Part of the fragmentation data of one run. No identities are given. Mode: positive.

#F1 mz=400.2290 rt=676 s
95.080:52 133.066:33 149.031:80 149.053:44 149.136:45 151.083:41 171.072:31 189.107:47 199.158:31 221.896:100 224.150:44 245.994:31 259.145:42 263.162:33 266.198:97 281.248:38 291.275:48 296.211:41 306.084:33 318.125:39 319.245:30 322.147:33 325.081:34 332.269:30 337.260:31 343.127:34 343.263:30 345.068:31 359.161:72 359.217:33 359.226:94 359.280:56 360.317:33 361.223:59 384.256:33 400.232:30

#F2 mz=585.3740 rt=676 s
99.090:8 101.070:8 103.042:7 117.098:6 125.026:8 143.069:5 168.044:5 175.132:7 177.113:5 227.212:6 231.133:5 255.229:22 255.243:37 256.236:7 283.258:6 283.266:7 310.716:6 332.180:6 335.986:6 353.204:8 361.233:6 394.371:7 416.217:5 438.290:6 498.310:5 499.189:5 504.418:5 514.396:6 530.268:8 585.382:100

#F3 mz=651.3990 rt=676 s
72.087:9 83.088:11 90.062:6 97.042:6 112.120:11 117.089:10 186.126:6 213.114:6 252.167:7 275.170:7 286.204:10 312.264:9 321.140:10 406.272:6 439.163:8 442.169:9 460.382:16 511.200:8 511.297:9 513.976:6 534.336:6 543.334:12 553.638:10 569.955:7 570.295:7 631.042:8 637.725:16 651.402:100

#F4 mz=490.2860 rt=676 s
59.052:53 69.072:43 107.093:68 122.064:100 147.089:62 161.134:52 210.199:53 211.185:95 217.038:37 218.082:53 236.241:45 287.150:37 303.229:40 387.225:55 410.781:55 428.294:53 431.198:42 444.159:50 445.373:40 449.174:45 469.283:35 472.262:38 473.291:67 473.403:65

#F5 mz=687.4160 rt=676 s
89.058:44 100.112:32 103.079:28 158.128:30 177.121:28 183.115:100 213.242:29 233.183:78 254.979:34 263.830:27 289.140:26 325.164:30 354.226:28 385.180:47 391.984:32 395.224:29 397.265:28 404.987:31 516.961:32 519.364:38 554.472:34 568.015:34 568.094:27 576.877:61 610.326:58 631.070:67 656.438:82 665.417:47 671.493:38

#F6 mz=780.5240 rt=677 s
134.105:42 157.121:75 177.179:39 218.151:37 243.816:37 305.680:53 330.198:39 351.214:49 363.106:40 385.179:39 471.173:37 504.564:40 599.400:37 603.342:53 607.434:37 625.402:44 633.015:58 648.738:42 657.431:53 661.114:77 674.993:56 676.350:58 681.020:63 682.376:39 747.486:39 762.305:79 763.382:100 772.039:51 772.753:42

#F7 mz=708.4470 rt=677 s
90.068:94 99.083:56 117.072:52 117.089:52 133.086:62 207.060:48 210.149:56 240.135:48 242.074:60 323.264:74 337.202:46 356.284:46 383.182:58 385.170:52 419.224:76 485.270:64 488.967:60 520.315:58 548.934:44 555.770:70 624.717:52 640.409:82 650.228:68 661.499:54 662.385:100 663.201:50 679.456:56 700.525:52

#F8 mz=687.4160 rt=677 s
71.084:34 117.097:82 133.091:100 213.099:32 215.156:50 227.180:35 235.153:34 239.237:34 293.193:32 343.721:34 443.067:51 556.365:70 568.351:34 570.441:40 577.331:34 581.451:50 616.276:39 632.882:34 648.761:36 649.378:38 653.375:92 657.431:61 665.078:44 666.761:40 669.271:35 671.536:62 678.938:40

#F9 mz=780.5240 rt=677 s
89.059:50 133.090:50 156.134:50 194.064:73 223.134:48 241.096:59 248.174:66 310.191:50 369.199:39 386.189:59 426.474:43 430.960:43 499.404:100 529.186:45 602.218:45 624.794:43 633.756:45 633.850:43 661.081:45 663.280:37 666.390:43 670.433:52 681.778:54 686.363:52 698.235:50 706.461:57 713.877:66 734.321:43 738.267:57 762.382:50 769.903:55

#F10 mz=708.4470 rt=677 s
100.117:14 117.088:10 133.085:11 177.113:12 212.133:12 221.140:10 224.805:13 239.061:15 251.103:16 274.963:10 388.279:12 410.388:10 415.321:11 449.215:12 520.227:10 532.973:11 560.426:11 593.295:10 632.055:13 632.120:23 635.031:17 646.650:11 671.941:14 679.939:13 686.082:12 708.454:100

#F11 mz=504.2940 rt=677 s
64.977:73 109.104:65 120.082:45 149.144:61 151.118:53 162.060:76 178.128:42 184.095:45 200.078:65 200.180:48 211.144:39 237.089:79 267.176:74 276.204:55 362.166:40 362.969:42 380.659:69 382.148:68 382.181:58 385.193:73 398.022:39 404.858:48 405.339:39 432.258:40 445.338:100 459.375:42 469.328:45 489.773:44

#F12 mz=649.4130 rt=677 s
71.090:17 117.089:6 160.076:11 209.088:7 239.238:7 281.161:9 329.222:39 347.296:7 368.300:7 428.841:9 461.289:7 463.116:9 463.266:12 494.927:10 512.950:7 533.659:8 548.411:8 550.235:8 552.737:7 563.419:10 568.973:11 569.392:7 577.431:7 582.372:7 583.151:9 608.976:8 626.655:10 631.394:6 649.408:100

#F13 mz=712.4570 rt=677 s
132.071:8 136.088:9 197.117:7 425.398:10 445.173:8 485.289:7 506.329:8 509.317:9 521.272:7 532.385:22 540.218:7 586.880:8 591.521:7 613.345:7 613.568:11 648.441:9 657.424:9 669.468:7 673.418:8 679.432:30 691.107:7 694.909:12 695.280:8 696.409:7 712.447:100

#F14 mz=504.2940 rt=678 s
137.089:30 174.938:30 215.181:51 279.208:29 311.803:84 312.721:44 313.180:29 315.051:33 319.188:30 342.207:33 356.933:35 377.137:59 379.165:38 381.065:34 385.182:100 401.349:30 446.207:100 462.431:30 469.405:31 477.312:33 495.798:59

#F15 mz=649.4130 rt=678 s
59.044:5 186.079:7 201.134:7 202.096:5 207.067:10 315.084:6 394.171:6 406.001:5 421.118:6 432.342:12 461.791:11 464.292:7 469.145:5 487.794:8 493.304:7 511.335:9 532.846:6 566.106:5 569.060:5 575.397:5 583.177:5 591.873:7 605.404:5 620.392:5 633.366:6 640.948:5 649.411:100

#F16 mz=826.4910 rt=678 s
133.099:100 149.105:31 203.121:33 213.169:38 385.189:31 409.155:31 500.829:36 570.342:36 589.469:30 591.499:44 635.489:28 653.512:33 657.918:31 661.110:51 673.134:35 685.465:36 733.444:51 737.318:30 743.431:31 745.126:38 745.212:52 766.514:33 796.490:42 805.393:49 807.343:32 811.368:57 817.029:33 820.442:44

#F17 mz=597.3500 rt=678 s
87.044:33 137.131:29 197.235:32 262.104:26 265.108:25 277.217:31 313.127:35 327.180:45 385.177:76 404.221:27 409.215:41 422.303:40 425.299:65 456.206:25 466.312:100 472.932:35 474.188:27 479.042:26 503.306:29 555.374:38 559.316:26 569.887:25 579.343:25

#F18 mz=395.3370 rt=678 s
88.025:28 95.086:50 100.078:24 109.100:42 111.118:33 121.104:55 123.117:33 133.106:22 142.160:48 147.121:25 148.115:22 149.122:51 149.133:32 151.150:50 156.136:27 156.984:26 169.105:42 191.941:24 193.158:30 202.097:45 203.112:39 207.092:23 210.185:59 223.168:24 230.104:24 238.041:26 291.271:63 294.283:36 301.212:22 313.271:38 327.134:100 353.358:91 354.274:30 355.221:28 368.275:30 378.248:25

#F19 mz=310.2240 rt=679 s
83.048:5 85.103:6 88.079:16 102.094:5 105.072:8 107.088:5 107.972:5 109.065:5 128.058:7 130.122:5 144.138:15 150.138:6 151.059:11 154.968:8 158.147:5 160.085:12 171.101:7 184.111:5 209.123:5 210.127:5 211.144:5 218.101:5 219.148:5 221.098:10 223.106:5 224.138:6 236.142:5 250.213:6 253.191:15 254.195:5 267.110:6 267.193:5 270.279:100 270.291:21 294.162:11 304.692:5

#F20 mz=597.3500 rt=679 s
117.085:36 143.962:32 251.080:40 262.153:58 270.984:94 297.278:36 333.193:37 348.251:35 359.221:33 402.232:33 428.217:100 437.007:38 452.744:42 474.223:32 479.313:82 486.760:38 495.197:44 496.442:32 497.935:32 498.333:32 500.249:44 516.179:33 520.500:49 544.411:36 554.871:37 570.368:32 578.387:85 586.692:36

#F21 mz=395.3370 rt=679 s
91.056:46 93.072:25 114.094:46 123.048:40 125.129:25 128.151:23 131.084:24 135.121:24 142.126:39 147.113:24 158.000:50 161.135:48 210.138:39 211.189:27 218.093:26 223.123:25 235.246:25 243.119:34 245.153:25 251.899:24 254.864:25 254.875:38 255.121:24 269.040:45 279.107:24 309.028:25 314.171:24 336.334:100 337.339:46 350.304:35 354.223:65 355.240:48 363.216:35 377.091:37 379.344:24 395.340:46

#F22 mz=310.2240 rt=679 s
240.181:3 270.281:100 283.199:3

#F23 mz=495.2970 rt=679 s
83.088:43 85.918:40 100.111:38 109.105:58 157.076:43 229.089:40 243.067:52 280.131:40 303.245:36 314.704:52 359.254:61 366.250:40 366.264:74 368.198:36 375.034:68 409.268:68 409.773:64 413.214:69 413.283:38 445.270:96 445.286:38 445.778:57 446.274:39 453.225:100 476.498:52 491.227:47

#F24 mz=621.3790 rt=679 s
117.096:5 155.039:3 168.108:9 175.134:4 184.077:4 190.094:4 196.100:3 245.241:5 325.265:4 340.218:4 373.164:8 468.279:3 487.565:4 524.413:7 524.714:4 546.222:3 580.233:8 591.398:5 591.416:8 592.404:8 598.837:3 602.699:3 621.384:100

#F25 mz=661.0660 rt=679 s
109.092:45 175.118:29 258.146:39 260.089:29 277.219:86 282.897:29 314.275:34 372.051:36 437.206:31 469.382:31 487.344:37 496.411:37 505.344:54 511.581:31 514.247:45 555.455:58 567.997:30 577.369:70 581.257:30 600.341:47 603.386:36 607.509:30 611.026:45 615.244:29 620.424:35 621.415:41 626.121:37 633.013:100 633.480:29 644.426:34 651.933:34

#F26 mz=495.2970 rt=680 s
152.114:30 163.141:21 165.935:31 250.129:43 323.150:24 366.228:53 371.174:31 408.298:21 422.178:21 437.255:26 445.275:100 445.303:43 446.282:34 455.328:23

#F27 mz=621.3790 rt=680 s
117.088:100 132.102:24 173.124:23 175.142:67 249.890:40 309.163:36 316.191:23 433.328:36 464.120:38 467.156:23 539.227:24 540.324:28 548.384:84 551.393:27 564.142:28 575.564:23 575.613:38 580.160:44 581.328:27 599.384:43 603.450:26 604.302:32 604.508:32

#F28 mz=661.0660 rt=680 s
87.086:69 112.079:84 114.067:47 117.090:56 149.983:39 180.114:41 211.176:44 273.151:61 317.158:37 354.350:41 356.089:47 388.273:39 417.182:45 422.054:41 436.321:70 457.165:42 467.287:47 505.868:42 521.429:100 546.365:64 548.243:42 575.323:58 594.182:44 603.352:67 605.416:58 613.247:72 637.881:100 642.911:39 643.904:44

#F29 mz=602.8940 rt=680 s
59.049:11 117.092:14 175.139:23 185.080:13 203.132:7 233.987:7 262.088:7 328.160:21 388.231:9 395.156:12 427.104:8 441.332:32 468.384:8 504.336:10 505.113:7 505.350:100 505.383:8 506.360:37 519.248:8 520.974:12 524.370:13 569.358:10 569.378:9 570.868:13

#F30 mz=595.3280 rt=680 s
127.072:17 192.102:21 193.132:18 207.045:22 222.147:16 231.209:16 239.235:40 274.161:17 321.252:22 391.329:18 399.948:20 448.279:16 449.282:84 451.798:16 460.445:16 463.297:78 469.457:17 481.138:16 488.052:20 497.281:16 508.801:17 509.189:16 526.624:20 538.160:100 555.381:17 558.512:16 564.888:28 578.241:18

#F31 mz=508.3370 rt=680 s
97.106:42 126.105:45 171.155:32 177.106:42 196.095:50 196.114:62 209.108:38 210.088:38 213.169:31 217.164:33 229.044:28 231.079:38 254.175:32 289.167:27 297.004:45 305.132:31 317.074:32 327.205:27 334.342:27 342.670:46 358.706:100 364.189:38 366.294:42 367.965:31 369.218:33 374.221:37 383.209:58 385.114:29 385.827:28 437.197:46 437.311:63 452.220:35 463.254:31 468.803:28 490.311:28 491.490:38

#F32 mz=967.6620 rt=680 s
100.084:2 116.082:2 279.174:1 338.243:1 361.276:1 389.180:1 452.938:2 459.228:2 460.697:1 493.308:1 537.298:1 637.275:2 678.279:1 698.365:1 758.473:1 780.951:1 798.692:2 827.318:1 846.676:2 883.467:2 884.393:1 884.937:1 886.971:3 894.455:1 921.442:3 923.945:1 928.277:1 937.224:2 941.187:2 949.740:1 967.655:100

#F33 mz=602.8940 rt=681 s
117.095:10 175.128:6 175.147:8 176.023:9 191.142:9 199.095:13 240.105:7 313.288:10 314.224:6 325.271:7 333.189:7 441.319:9 441.335:7 447.894:8 480.181:6 484.374:8 505.350:100 505.383:14 506.355:17 506.381:6 521.267:8 525.358:7 568.148:6 569.357:7 570.376:6 583.025:6 584.097:6 585.466:10

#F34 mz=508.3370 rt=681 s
59.049:28 81.068:38 87.044:46 114.057:28 125.092:23 130.053:26 139.144:28 154.075:31 155.972:24 163.070:29 198.972:28 248.971:29 267.118:28 271.082:24 285.241:28 318.253:40 368.803:24 383.212:100 385.175:55 395.208:70 404.261:25 412.759:54 427.212:47 444.685:95 448.310:25 452.213:44 452.240:38 461.279:25 491.315:26 498.298:32

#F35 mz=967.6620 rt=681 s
115.084:2 155.078:2 191.131:1 406.260:1 481.252:1 509.831:1 530.360:2 541.895:1 571.091:1 614.905:1 639.514:2 646.406:2 661.901:2 698.602:2 701.407:1 735.787:3 777.413:1 797.980:1 820.797:1 828.450:1 871.053:1 883.083:1 883.448:2 905.563:1 908.784:1 926.960:1 927.458:1 944.090:1 951.979:2 960.229:2 967.653:100

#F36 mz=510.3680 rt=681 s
71.087:30 87.049:63 99.116:22 103.039:49 117.098:26 124.079:21 125.105:23 126.130:22 132.965:22 133.086:39 147.074:35 147.100:22 148.100:22 161.127:24 165.162:44 175.103:35 177.122:47 178.072:27 249.053:30 265.111:100 283.205:22 285.269:39 313.823:21 321.101:46 323.363:22 356.002:22 367.109:34 376.327:24 377.227:31 382.891:33 385.177:73 385.194:30 390.351:23 434.894:31 468.250:30 510.365:60

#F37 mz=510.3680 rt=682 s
100.041:16 100.111:18 103.043:100 110.107:12 115.077:17 133.087:22 144.110:23 183.062:12 191.075:12 195.126:25 196.165:12 197.230:27 226.957:12 238.186:12 244.094:19 255.208:13 257.086:17 287.097:12 296.218:25 305.098:32 341.271:12 368.374:12 382.377:16 385.111:12 385.183:19 411.307:12 425.298:13 439.322:15 451.384:13 461.936:11 470.300:12 470.988:12 508.260:13 510.366:29

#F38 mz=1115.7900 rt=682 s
243.128:47 276.094:31 502.359:44 547.187:54 563.470:59 659.346:31 677.105:54 679.329:41 721.147:31 733.415:100 766.289:34 801.439:37 823.327:36 871.520:37 892.255:32 893.537:31 966.501:44 977.606:63 1031.541:37 1044.806:61 1070.218:32 1082.188:46 1101.881:32 1107.750:37 1113.270:41

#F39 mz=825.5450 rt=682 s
139.110:2 234.184:2 417.177:3 442.124:2 453.126:1 473.362:2 542.722:2 547.874:5 552.699:4 565.127:1 571.198:1 585.377:1 595.167:2 655.754:4 662.931:2 729.453:3 742.977:2 749.271:2 750.472:2 761.509:2 779.871:3 795.496:2 811.289:1 816.465:1 817.392:2 825.553:100

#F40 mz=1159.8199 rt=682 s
373.046:35 424.116:35 563.117:39 569.242:37 629.089:47 672.176:75 804.568:49 828.488:41 856.602:100 883.495:47 894.620:45 913.355:39 933.522:45 993.612:49 996.522:51 1004.488:39 1008.342:37 1022.070:67 1036.980:71 1045.937:59 1052.848:39 1054.407:71 1069.248:37 1071.488:35 1079.206:45 1119.847:51 1131.022:51 1132.198:47 1142.532:49 1150.192:61 1151.755:43 1156.407:53

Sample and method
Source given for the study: cover crops
Preparation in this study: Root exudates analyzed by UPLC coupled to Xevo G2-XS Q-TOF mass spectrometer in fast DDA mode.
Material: root exudate
Study: CoverCrop RootExudates LCMS/MS DDA
Accession: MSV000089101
